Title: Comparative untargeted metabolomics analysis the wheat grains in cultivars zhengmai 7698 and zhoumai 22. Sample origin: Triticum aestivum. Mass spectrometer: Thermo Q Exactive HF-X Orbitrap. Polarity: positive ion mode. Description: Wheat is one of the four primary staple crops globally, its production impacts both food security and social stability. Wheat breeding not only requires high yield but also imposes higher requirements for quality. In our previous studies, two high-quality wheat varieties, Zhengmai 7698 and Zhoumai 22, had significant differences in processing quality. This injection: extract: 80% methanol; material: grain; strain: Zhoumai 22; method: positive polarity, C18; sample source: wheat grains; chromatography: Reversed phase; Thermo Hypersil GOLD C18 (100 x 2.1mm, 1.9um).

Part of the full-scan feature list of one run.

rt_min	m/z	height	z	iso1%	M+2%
5.22	279.1705	5.8e6	-	-	-
5.22	472.2179	4.3e6	-	-	-
5.22	221.5711	3.8e6	-	-	-
5.23	441.1004	2.6e7	1	21	-
5.23	381.1157	1.5e7	1	18	-
5.23	213.1710	1.2e7	-	-	-
5.23	475.1206	9.3e6	-	-	-
5.23	628.1871	8.0e6	-	-	-
5.23	713.2764	6.7e6	-	-	-
5.23	467.1892	6.7e6	-	-	-
5.23	249.0612	5.2e6	-	-	-
5.23	727.2079	4.4e6	-	-	-
5.23	444.2787	4.4e6	-	-	-
5.23	471.1108	4.0e6	-	-	-
5.23	623.2083	2.3e7	1	31	-
5.23	189.0668	7.8e6	-	-	-
5.23	157.0763	7.3e6	-	-	-
5.23	653.2198	6.6e6	-	-	-
5.23	141.0572	6.1e6	-	-	-
5.23	203.0818	5.6e6	-	-	-
5.23	116.0498	5.3e6	-	-	-
5.23	447.1336	5.0e6	-	-	-
5.23	558.1428	4.3e6	-	-	-
5.23	131.0730	4.3e6	-	-	-
5.23	158.0602	4.2e6	-	-	-
5.24	174.0915	2.8e7	1	13	-
5.24	189.0685	2.5e7	-	-	-
5.24	206.0947	2.3e7	-	-	-
5.24	117.0701	1.6e7	-	-	-
5.24	411.1261	1.3e7	1	22	-
5.24	221.1287	1.3e7	1	13	-
5.24	235.1080	8.1e6	-	-	-
5.24	309.1421	7.0e6	-	-	-
5.24	519.1975	6.9e6	1	48	-
5.24	218.0812	6.9e6	-	-	-
5.24	289.0496	6.7e6	-	-	-
5.24	221.0925	6.5e6	-	-	-
5.24	740.2507	6.5e6	-	-	-
5.24	221.5767	6.3e6	-	-	-
5.24	563.2715	5.4e6	-	-	-
5.24	710.0617	5.2e6	-	-	-
5.24	140.0495	4.8e6	-	-	-
5.24	116.0623	4.7e6	-	-	-
5.24	305.0218	4.2e6	-	-	-
5.24	589.1891	4.0e6	-	-	-
5.25	581.1501	2.9e7	1	28	27
5.25	351.2026	2.2e7	1	21	-
5.25	443.2753	1.8e7	-	-	-
5.25	551.2236	1.0e7	-	-	-
5.25	447.3068	6.1e6	1	28	-
5.25	946.0791	4.7e6	3	100	-
5.26	802.3277	1.0e7	1	56	-
5.26	321.1923	8.3e6	-	-	-
5.26	753.2712	7.2e6	1	51	-
5.26	725.2767	6.8e6	-	-	-
5.26	538.1922	6.5e6	-	-	-
5.26	561.1939	5.4e6	-	-	-
5.26	453.2709	4.8e6	-	-	-
5.26	256.1909	4.0e6	-	-	-
5.26	601.2605	3.8e6	-	-	-
5.27	188.0619	1.9e7	-	-	-
5.27	529.2394	1.8e7	1	26	-
5.27	543.1688	1.4e7	1	32	-
5.27	695.2651	1.1e7	1	29	-
5.27	188.0861	1.1e7	-	-	-
5.27	241.1048	9.9e6	-	-	-
5.27	188.0940	9.1e6	-	-	-
5.27	761.2754	6.2e6	-	-	-
5.27	603.1321	6.0e6	-	-	-
5.27	1394.8404	5.4e6	-	-	-
5.27	433.1493	5.3e6	-	-	-
5.27	1395.0398	5.2e6	-	-	-
5.27	609.1784	5.2e6	-	-	-
5.27	146.0674	4.9e6	-	-	-
5.27	509.1845	4.9e6	-	-	-
5.27	533.2608	4.9e6	-	-	-
5.27	144.0873	4.7e6	-	-	-
5.27	1163.2013	4.4e6	-	-	-
5.27	457.2546	4.2e6	-	-	-
5.27	118.0704	3.9e6	-	-	-
5.28	419.1525	1.7e7	1	18	-
5.28	441.2597	1.1e7	1	29	-
5.28	226.0688	1.1e7	-	-	-
5.28	425.1783	9.5e6	1	24	-
5.28	695.5560	8.6e6	2	45	-
5.28	695.8067	7.0e6	-	-	-
5.28	427.1944	6.5e6	-	-	-
5.28	481.1317	6.0e6	-	-	-
5.28	475.2522	5.9e6	-	-	-
5.28	158.0822	5.5e6	-	-	-
5.28	1395.2417	5.2e6	-	-	-
5.28	1394.6410	4.7e6	-	-	-
5.28	188.0430	4.5e6	-	-	-
5.28	439.1577	4.3e6	-	-	-
5.28	204.0871	4.3e6	-	-	-
5.28	447.1477	4.1e6	-	-	-
5.28	473.1420	4.0e6	-	-	-
5.28	1163.3682	4.0e6	-	-	-
5.28	301.1265	3.9e6	-	-	-
5.28	926.7379	3.9e6	1	90	-
5.29	454.2336	2.4e7	1	32	-
5.29	342.2387	1.5e7	1	18	-
5.29	579.1682	1.4e7	1	30	-
5.29	571.1636	1.1e7	1	27	-
5.29	484.2435	9.9e6	-	-	-
5.29	331.1000	9.9e6	-	-	-
5.29	549.1580	8.7e6	1	26	-
5.29	423.2491	8.0e6	-	-	-
5.29	361.1105	6.6e6	-	-	-
5.29	555.2047	6.5e6	-	-	-
5.29	1162.3679	5.8e6	3	142	-
5.29	168.1244	5.7e6	-	-	-
5.29	516.1980	5.1e6	-	-	-
5.29	927.4061	5.0e6	-	-	-
5.29	695.3042	4.7e6	1	53	-
5.29	150.0775	4.2e6	-	-	-
5.29	533.1466	4.1e6	-	-	-
5.29	273.0845	3.9e6	-	-	-
5.30	295.1151	1.1e7	-	-	-
5.30	349.1835	9.3e6	-	-	-
5.31	169.0500	1.1e7	-	-	-
5.31	231.1706	6.6e6	-	-	-
5.31	455.1524	5.8e6	-	-	-
5.31	402.1395	5.3e6	-	-	-
5.31	167.0314	4.7e6	-	-	-
5.31	1395.4410	4.3e6	-	-	-
5.31	365.1207	4.1e6	-	-	-
5.32	194.0815	1.2e7	-	-	-
5.32	433.3277	8.6e6	1	23	-
5.32	206.0425	5.8e6	-	-	-
5.32	425.1056	5.7e6	-	-	-
5.32	483.1477	5.4e6	-	-	-
5.32	557.1846	4.3e6	-	-	-
5.32	224.0921	4.3e6	-	-	-
5.33	479.1737	1.1e7	1	21	-
5.33	529.1345	7.8e6	1	26	-
5.33	527.1769	6.8e6	-	-	-
5.33	1151.2855	5.4e6	1	59	-
5.34	301.1191	2.8e7	1	13	-
5.34	595.1659	2.4e7	1	34	7
5.34	625.1765	2.3e7	1	31	9
5.34	617.1478	1.3e7	1	27	-
5.34	647.1587	1.2e7	1	29	-
5.34	379.1003	9.6e6	-	-	-
5.34	411.1630	5.8e6	-	-	-
5.34	277.1184	5.4e6	-	-	-
5.34	293.0997	5.2e6	-	-	-
5.34	427.1028	5.2e6	-	-	-
5.34	467.1164	4.9e6	-	-	-
5.34	553.1899	4.8e6	-	-	-
5.34	445.1134	4.7e6	-	-	-
5.34	591.1688	4.3e6	-	-	-
5.34	234.0975	4.3e6	-	-	-
5.34	511.1790	4.2e6	-	-	-
5.35	437.1057	1.7e7	1	18	-
5.35	147.0441	1.5e7	-	-	-
5.35	393.2099	8.8e6	-	-	-
5.35	256.0794	8.2e6	-	-	-
5.35	225.1099	7.1e6	-	-	-
5.35	388.1576	5.2e6	-	-	-
5.36	771.2125	2.7e7	1	41	12
5.36	309.0970	1.3e7	1	17	-
5.36	793.1943	1.3e7	1	42	-
5.36	376.2232	6.9e6	-	-	-
5.36	222.0764	6.3e6	-	-	-
5.36	449.1076	5.7e6	-	-	-
5.36	277.1050	5.4e6	-	-	-
5.36	415.2340	5.3e6	-	-	-
5.36	279.0862	5.1e6	-	-	-
5.36	463.2415	4.7e6	-	-	-
5.36	485.2391	4.5e6	-	-	-
5.36	577.1544	4.5e6	-	-	-
5.36	469.2895	4.0e6	-	-	-
5.37	425.2648	2.6e7	1	26	-
5.37	249.0736	1.6e7	1	11	-
5.37	406.1110	1.5e7	1	20	-
5.37	219.0629	1.3e7	-	-	-
5.37	613.1741	1.3e7	1	28	-
5.37	197.0813	1.1e7	-	-	-
5.37	324.1055	9.6e6	-	-	-
5.37	325.1623	9.2e6	-	-	-
5.37	377.1208	7.0e6	-	-	-
5.37	441.1389	7.0e6	-	-	-
5.37	629.1692	5.6e6	-	-	-
5.37	637.2253	5.1e6	-	-	-
5.37	438.2390	5.0e6	-	-	-
5.37	881.2690	4.7e6	1	48	-
5.37	391.1000	4.0e6	-	-	-
5.37	498.2601	2.8e7	1	29	-
5.37	605.1847	2.2e7	1	32	-
5.37	407.2543	1.8e7	1	23	-
5.37	251.1256	1.3e7	-	-	-
5.37	261.1447	1.3e7	-	-	-
5.37	227.0917	1.3e7	-	-	-
5.37	153.0548	9.5e6	-	-	-
5.37	413.1786	8.7e6	-	-	-
5.37	450.1609	8.6e6	-	-	-
5.37	260.0531	6.0e6	-	-	-
5.37	154.0625	6.0e6	-	-	-
5.37	490.2314	5.6e6	1	36	-
5.37	563.1740	5.6e6	-	-	-
5.37	479.1187	5.4e6	-	-	-
5.37	509.1756	5.0e6	-	-	-
5.37	366.1169	4.2e6	-	-	-
5.37	471.0902	3.9e6	-	-	-
5.38	233.0811	2.3e7	1	14	-
5.38	195.0880	1.9e7	-	-	-
5.38	741.2024	1.4e7	1	43	-
5.38	447.2466	1.4e7	-	-	-
5.38	295.1290	9.9e6	-	-	-
5.38	251.0916	9.7e6	-	-	-
5.38	763.1840	7.4e6	1	36	-
5.38	389.2436	6.6e6	1	29	-
5.38	397.1131	4.9e6	-	-	-
5.38	520.2423	4.8e6	-	-	-
5.39	334.1399	2.1e7	1	15	-
5.39	449.1633	1.0e7	-	-	-
5.39	437.2362	7.9e6	-	-	-
5.39	313.1621	6.1e6	-	-	-
5.39	497.1637	6.0e6	-	-	-
5.39	217.0975	4.3e6	-	-	-
5.39	355.2381	4.0e6	-	-	-
5.39	601.1748	4.0e6	-	-	-
5.40	189.1276	1.9e7	1	14	-
5.40	508.1795	6.9e6	-	-	-
5.40	245.1862	5.3e6	-	-	-
5.40	571.2368	4.7e6	-	-	-
5.41	373.1109	2.1e7	1	18	-
5.41	281.1022	1.4e7	1	15	-
5.41	149.0234	6.9e6	-	-	-
5.41	389.1212	6.2e6	-	-	-
5.41	163.0391	5.8e6	-	-	-
5.41	127.0755	4.1e6	-	-	-
5.42	263.0917	2.8e7	1	16	-
5.42	359.1700	1.7e7	1	17	-
5.42	181.0498	1.2e7	-	-	-
5.42	535.1449	1.0e7	1	27	-
5.42	189.0912	6.4e6	-	-	-
5.42	481.2640	5.1e6	-	-	-
5.42	301.1269	4.7e6	-	-	-
5.42	342.1763	4.6e6	-	-	-
5.42	557.1273	4.1e6	-	-	-
5.42	563.1377	3.9e6	-	-	-
5.43	219.1019	1.7e7	1	13	-
5.43	575.2104	9.8e6	1	36	-
5.43	413.1211	8.1e6	-	-	-
5.43	399.1420	7.1e6	-	-	-
5.43	609.1813	7.0e6	-	-	-
5.43	573.1952	6.1e6	-	-	-
5.43	633.1795	4.9e6	-	-	-
5.43	525.1587	4.7e6	-	-	-
5.43	831.3039	4.3e6	1	54	-
5.44	619.2006	1.0e7	1	31	-
5.44	513.1396	9.1e6	1	30	-
5.44	715.1854	9.0e6	1	33	-
5.44	284.1472	7.7e6	-	-	-
5.44	469.1692	6.5e6	-	-	-
5.44	312.1656	6.1e6	-	-	-
5.44	435.1841	5.4e6	-	-	-
5.44	341.1388	5.2e6	-	-	-
5.44	221.1155	4.2e6	-	-	-
5.44	211.0949	3.9e6	-	-	-
5.45	207.1383	2.0e7	1	15	-
5.45	325.1396	1.3e7	1	18	-
5.45	199.0578	1.1e7	-	-	-
5.45	263.1391	8.5e6	-	-	-
5.45	297.1676	6.8e6	-	-	-
5.45	223.1420	5.5e6	-	-	-
5.45	149.0962	4.9e6	-	-	-
5.45	379.0906	4.6e6	-	-	-
5.45	281.1362	4.3e6	-	-	-
5.46	206.0816	1.8e7	-	-	-
5.46	347.1216	1.3e7	1	14	-
5.46	265.1414	9.6e6	-	-	-
5.46	592.2255	5.9e6	1	36	-
5.46	227.1869	5.3e6	-	-	-
5.46	354.1450	4.8e6	-	-	-
5.46	271.1155	3.9e6	-	-	-
5.47	401.1598	2.9e7	1	24	-
5.47	603.2055	1.7e7	1	32	-
5.47	351.1062	1.0e7	-	-	-
5.47	485.1061	1.0e7	1	25	-
5.47	433.1135	7.7e6	-	-	-
5.47	569.3204	6.3e6	2	63	-
5.47	419.1708	6.2e6	-	-	-
5.47	291.0843	3.8e6	-	-	-
5.48	361.1475	1.1e7	-	-	-
5.48	330.1101	8.1e6	-	-	-
5.48	513.1590	6.6e6	-	-	-
5.48	305.1363	6.2e6	-	-	-
5.48	515.1908	6.0e6	-	-	-
5.48	561.1586	5.1e6	-	-	-
5.48	529.1694	3.8e6	-	-	-
5.49	427.2806	2.8e7	1	27	-
5.49	449.2628	2.7e7	1	27	-
5.49	183.0993	8.8e6	-	-	-
5.49	521.2212	7.8e6	1	26	-
5.49	571.3232	7.6e6	1	36	-
5.49	335.1341	6.9e6	-	-	-
5.49	239.1262	5.5e6	-	-	-
5.49	381.1899	4.8e6	-	-	-
5.49	175.1484	4.7e6	-	-	-
5.49	369.1330	4.4e6	-	-	-
5.49	371.1492	4.3e6	-	-	-
5.50	159.1018	1.5e7	-	-	-
5.50	545.2003	1.0e7	1	28	-
5.50	527.1542	9.6e6	1	24	-
5.50	421.1838	9.3e6	-	-	-
5.50	179.1069	9.2e6	-	-	-
5.50	555.3281	8.1e6	1	30	-
5.50	437.0965	4.9e6	-	-	-
5.50	665.3863	4.3e6	-	-	-
5.50	169.0473	3.9e6	-	-	-
5.51	445.1707	2.2e7	1	23	-
5.51	193.0865	1.6e7	1	14	-
5.51	235.0944	6.5e6	-	-	-
5.51	799.2794	6.0e6	1	50	28
5.51	404.1556	6.0e6	-	-	-
5.51	657.3238	5.6e6	1	40	-
5.51	411.1285	5.3e6	-	-	-
5.51	748.2638	5.0e6	1	45	-
5.52	183.0657	1.9e7	-	-	-
5.52	453.2465	8.2e6	-	-	-
5.52	639.1918	7.3e6	1	31	-
5.52	497.1429	5.9e6	-	-	-
5.53	829.2900	1.5e7	1	46	-
5.53	172.0971	7.4e6	-	-	-
5.53	218.1027	7.0e6	-	-	-
5.53	401.1223	6.8e6	-	-	-
5.53	915.2899	4.6e6	1	50	-
5.53	767.2527	4.2e6	-	-	-
5.54	425.1787	2.3e7	1	24	-
5.54	240.0846	1.9e7	1	11	-
5.54	241.1438	1.9e7	1	16	-
5.54	125.0600	9.6e6	-	-	-
5.54	443.1684	8.2e6	-	-	-
5.54	457.1478	7.4e6	-	-	-
5.54	641.3288	6.2e6	1	40	-
5.54	579.1707	6.0e6	-	-	-
5.54	299.1297	3.8e6	-	-	-
5.55	210.1104	2.7e7	-	-	-
5.55	587.1742	2.4e7	1	29	-
5.55	185.0813	2.1e7	1	10	-
5.55	493.1895	1.8e7	1	22	-
5.55	453.2942	1.8e7	1	23	-
5.55	431.3122	1.2e7	1	26	-
5.55	357.1165	7.5e6	-	-	-
5.55	254.1367	6.2e6	-	-	-
5.55	433.2801	5.9e6	-	-	-
5.55	389.1788	5.6e6	-	-	-
5.55	379.1013	5.3e6	-	-	-
5.55	191.0708	4.5e6	-	-	-
5.55	827.2744	4.3e6	-	-	-
5.55	575.3543	4.2e6	-	-	-
5.55	215.1257	3.9e6	-	-	-
5.56	485.1596	1.1e7	1	21	-
5.56	739.2209	4.8e6	-	-	-
5.56	430.2998	4.7e6	-	-	-
5.56	479.1933	4.7e6	-	-	-
5.57	226.1417	2.4e7	1	10	-
5.57	195.0657	1.6e7	-	-	-
5.57	415.3172	1.6e7	1	22	-
5.57	270.0951	1.4e7	-	-	-
5.57	194.1155	1.4e7	-	-	-
5.57	411.0903	7.9e6	-	-	-
5.57	248.1132	6.6e6	-	-	-
5.57	135.0442	6.4e6	-	-	-
5.57	411.1056	5.6e6	-	-	-
5.57	256.0794	5.5e6	-	-	-
5.57	430.1711	4.7e6	-	-	-
5.57	427.1579	4.7e6	-	-	-
5.58	417.3327	1.7e7	1	23	-
5.58	237.1101	1.6e7	-	-	-
5.58	356.1163	1.2e7	-	-	-
5.58	445.2914	8.3e6	1	33	-
5.58	121.0287	4.0e6	-	-	-
5.58	481.1683	3.9e6	-	-	-
5.58	343.1029	3.9e6	-	-	-
5.58	304.0794	3.9e6	-	-	-
5.58	431.2644	3.8e6	-	-	-
5.59	437.2992	1.6e7	-	-	-
5.59	175.0392	1.4e7	1	12	-
5.59	167.0706	1.1e7	-	-	-
5.59	429.2480	7.7e6	-	-	-
5.59	737.2296	6.9e6	-	-	-
5.59	119.0494	6.4e6	-	-	-
5.59	137.0598	6.3e6	-	-	-
5.59	595.3211	5.5e6	-	-	-
5.59	795.2474	5.5e6	1	47	-
5.59	259.0944	5.1e6	-	-	-
5.59	575.1758	4.7e6	-	-	-
5.59	427.2317	4.0e6	-	-	-
5.59	317.0660	3.9e6	-	-	-
5.59	161.0599	3.8e6	-	-	-
5.59	279.1206	3.8e6	-	-	-
5.59	413.2168	3.8e6	-	-	-
5.60	429.2964	1.9e7	-	-	-
5.60	557.3439	1.8e7	1	31	-
5.60	209.0812	1.8e7	-	-	-
5.60	811.2791	1.7e7	1	46	17
